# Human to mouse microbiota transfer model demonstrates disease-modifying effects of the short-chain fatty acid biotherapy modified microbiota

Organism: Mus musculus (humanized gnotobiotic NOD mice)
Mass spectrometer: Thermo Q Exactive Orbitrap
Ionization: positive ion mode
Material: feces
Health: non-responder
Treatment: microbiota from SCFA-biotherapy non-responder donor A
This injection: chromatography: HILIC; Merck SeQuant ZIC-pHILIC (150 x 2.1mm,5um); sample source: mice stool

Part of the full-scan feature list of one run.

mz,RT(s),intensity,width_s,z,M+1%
452.214,941,1.3e6,16,-,-
195.029,942,4.1e6,15,1,13
296.098,942,3.8e6,19,-,-
231.098,942,3.8e6,15,1,8
382.173,942,3.0e6,23,-,-
340.188,942,2.8e6,27,-,-
238.093,942,2.3e6,21,-,-
343.186,942,1.8e6,17,-,-
375.199,942,1.6e6,13,-,-
246.109,943,2.1e6,18,-,-
409.169,943,1.7e6,17,-,-
316.187,943,1.5e6,19,1,31
360.176,944,3.1e6,20,-,-
279.048,945,1.1e6,20,-,-
134.081,946,4.4e6,13,-,-
290.087,946,3.9e6,17,-,-
446.194,946,1.5e6,21,-,-
309.181,946,1.4e6,16,-,-
272.136,946,1.2e6,22,-,-
398.133,947,3.9e6,17,-,-
269.186,947,2.8e6,44,1,15
284.173,947,2.5e6,18,-,-
206.103,947,1.6e6,21,-,-
273.061,947,1.5e6,14,-,-
232.082,947,1.4e6,17,-,-
289.163,947,1.4e6,15,-,-
292.139,947,1.3e6,30,-,-
156.593,947,1.1e6,15,-,-
406.146,947,1.3e6,18,-,-
458.226,947,1.1e6,26,-,-
342.167,948,3.2e6,19,-,-
429.095,948,2.5e6,21,-,-
389.118,948,1.8e6,13,-,-
444.221,949,1.5e6,16,-,-
296.162,950,1.4e6,15,-,-
254.124,950,1.3e6,28,-,-
452.240,950,1.0e6,16,-,-
268.103,950,1.0e6,21,-,-
347.193,951,2.5e6,11,1,18
367.114,951,2.3e6,16,-,-
